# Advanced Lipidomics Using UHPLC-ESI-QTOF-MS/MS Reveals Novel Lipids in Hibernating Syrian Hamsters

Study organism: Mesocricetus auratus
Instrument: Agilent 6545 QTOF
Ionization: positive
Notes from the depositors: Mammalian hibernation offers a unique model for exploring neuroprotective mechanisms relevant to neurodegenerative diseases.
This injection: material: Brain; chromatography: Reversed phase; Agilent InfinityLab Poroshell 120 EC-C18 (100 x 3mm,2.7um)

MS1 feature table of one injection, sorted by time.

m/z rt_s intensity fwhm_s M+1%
343.296 10 4.6e2 9 -
148.954 11 4.6e2 7 -
138.127 12 5.3e2 9 -
221.117 13 4.6e2 4 -
283.175 15 5.5e2 32 -
176.139 19 4.9e2 27 -
505.385 21 4.6e2 5 -
287.207 24 5.0e2 24 -
505.385 26 4.9e2 15 -
124.113 30 4.7e2 12 -
452.393 31 4.6e2 5 -
614.483 34 4.9e2 26 -
250.143 34 5.3e2 24 -
221.117 34 4.7e2 9 -
103.131 35 6.2e2 26 -
262.980 36 4.9e2 3 -
126.111 36 4.6e2 5 -
135.044 38 4.6e2 2 -
228.179 39 5.9e2 19 -
343.295 39 5.3e2 8 -
395.304 40 9.9e2 3 -
409.320 40 9.5e2 2 -
457.320 40 8.3e2 2 -
443.305 40 1.2e3 2 -
429.289 40 8.1e2 2 -
423.337 40 7.3e2 2 -
461.286 40 5.0e2 3 -
371.044 40 8.4e2 2 -
287.088 41 1.5e3 2 -
263.088 41 1.5e3 4 -
158.045 41 1.3e3 5 -
303.120 41 6.8e2 3 -
213.087 42 1.5e3 3 -
241.082 42 9.0e2 3 -
182.082 43 1.6e3 5 -
144.066 43 1.3e3 7 -
260.149 43 1.2e3 6 -
407.202 43 1.2e3 6 -
389.194 43 1.1e3 6 -
101.071 43 8.5e2 6 -
100.076 43 5.8e2 12 -
608.386 45 2.2e3 4 -
454.214 45 2.0e3 4 -
498.241 45 1.9e3 5 -
140.069 45 1.5e3 6 -
207.990 46 2.0e3 3 -
277.106 46 1.8e3 8 -
152.023 46 1.2e3 3 -
112.052 46 5.9e2 5 -
140.052 46 5.6e2 4 -
251.115 47 1.9e3 5 -
283.175 47 9.8e2 4 -
108.946 47 9.8e2 6 -
231.940 47 8.4e2 5 -
300.203 47 7.4e2 13 -
208.015 47 5.1e2 2 -
200.069 47 4.9e2 4 -
289.071 48 1.8e3 3 -
173.093 48 1.3e3 3 -
175.002 48 5.0e2 4 -
305.304 48 5.0e2 5 -
120.102 48 1.1e3 7 -
188.068 48 1.1e3 3 -
175.110 48 1.1e3 2 -
260.223 48 9.2e2 4 -
231.134 48 5.8e2 2 -
475.174 48 5.5e2 3 -
320.975 48 5.1e2 11 -
353.102 48 4.8e2 3 -
222.150 48 4.8e2 3 -
189.125 48 1.9e3 2 -
260.189 48 8.7e2 4 -
298.994 48 7.2e2 6 -
365.195 48 7.0e2 7 -
361.128 48 6.3e2 3 -
234.171 48 6.1e2 5 -
319.095 48 5.2e2 2 -
166.087 49 1.6e3 5 -
443.148 49 7.9e2 4 -
306.228 49 6.0e2 2 -
238.144 49 5.5e2 2 -
276.218 49 5.1e2 3 -
335.092 49 5.1e2 4 -
252.160 49 2.2e3 3 16
250.144 49 2.1e3 3 -
143.108 49 1.1e3 4 -
445.164 49 1.1e3 5 35
461.158 49 9.7e2 4 -
323.173 49 9.3e2 2 -
233.150 49 7.8e2 4 -
103.055 49 7.4e2 3 -
463.174 49 7.3e2 6 -
347.184 49 7.1e2 8 -
210.123 49 7.1e2 3 -
319.117 49 6.5e2 3 -
274.202 49 5.9e2 7 -
582.268 49 5.3e2 5 -
459.142 49 4.9e2 2 -
477.153 49 4.9e2 3 -
564.259 49 4.8e2 4 -
288.181 49 4.8e2 4 -
291.146 49 2.1e3 4 17
241.107 49 1.6e3 2 -
347.114 49 1.3e3 4 -
242.175 49 1.1e3 4 -
290.196 49 9.2e2 4 -
319.186 49 8.8e2 4 -
198.149 49 8.6e2 3 -
277.177 49 7.9e2 3 -
384.239 49 7.9e2 5 -
212.139 49 6.7e2 2 -
427.153 49 6.6e2 4 -
107.050 49 6.3e2 11 -
429.167 49 6.1e2 5 -
566.273 49 6.1e2 12 -
205.121 49 5.7e2 4 -
493.185 49 5.5e2 3 -
481.254 49 5.4e2 2 -
315.196 49 5.3e2 3 -
339.192 49 5.1e2 3 -
337.105 49 5.0e2 5 -
339.122 49 4.7e2 7 -
367.210 50 1.6e3 4 -
423.179 50 1.6e3 7 27
309.158 50 1.5e3 4 -
230.176 50 1.4e3 4 -
383.241 50 1.2e3 4 -
216.196 50 9.2e2 4 -
263.151 50 7.8e2 3 -
465.261 50 6.9e2 7 -
317.102 50 6.1e2 2 -
431.182 50 6.1e2 6 -
279.147 50 5.9e2 6 -
268.166 50 5.8e2 2 -
287.159 50 5.5e2 4 -
403.152 50 5.5e2 8 -
395.242 50 5.2e2 9 -
321.109 50 4.8e2 6 -
437.159 50 4.7e2 3 -
481.220 50 4.6e2 7 -
495.199 50 4.6e2 5 -
353.229 51 2.1e3 5 -
245.150 51 2.0e3 3 -
295.176 51 1.9e3 2 -
213.123 51 1.8e3 3 -
405.168 51 1.3e3 8 37
421.163 51 1.0e3 7 -
315.143 51 1.0e3 2 -
409.197 51 1.0e3 8 -
301.106 51 9.9e2 3 -
459.178 51 8.3e2 4 -
357.203 51 7.6e2 12 -
289.177 51 7.3e2 6 -
453.296 51 7.2e2 3 -
176.876 51 7.1e2 7 -
301.175 51 7.1e2 4 -
386.255 51 7.0e2 8 -
359.220 51 6.8e2 10 -
321.200 51 6.5e2 3 -
447.177 51 6.4e2 8 -
479.205 51 6.3e2 7 -
375.143 51 6.1e2 3 -
425.195 51 5.3e2 6 -
195.137 51 4.7e2 9 -
178.108 51 1.6e3 10 -
222.029 51 1.0e3 9 -
439.174 51 9.0e2 5 -
441.258 51 8.6e2 10 -
377.231 51 7.4e2 8 -
548.263 51 7.0e2 8 -
459.271 51 6.9e2 7 -
335.183 51 6.2e2 6 -
445.293 51 6.0e2 11 -
608.293 51 5.8e2 5 -
477.189 51 5.4e2 5 -
469.289 51 5.4e2 12 -
250.180 51 5.0e2 3 -
327.196 51 5.0e2 3 -
307.182 51 4.9e2 4 -
333.206 52 1.2e3 5 -
230.212 52 1.1e3 2 -
570.340 52 1.0e3 7 -
309.227 52 9.9e2 4 -
443.275 52 9.8e2 8 -
144.102 52 9.3e2 21 -
383.183 52 8.0e2 10 -
453.191 52 7.3e2 6 -
309.117 52 6.0e2 4 -
373.200 52 5.9e2 8 -
497.285 52 5.9e2 9 -
420.273 52 5.7e2 7 -
381.169 52 4.7e2 6 -
417.262 52 4.6e2 6 -
347.148 53 1.8e3 2 -
407.184 53 1.5e3 8 40
259.166 53 1.5e3 5 -
278.176 53 1.4e3 4 -
375.210 53 1.4e3 3 -
316.211 53 1.2e3 5 -
206.055 53 1.1e3 8 -
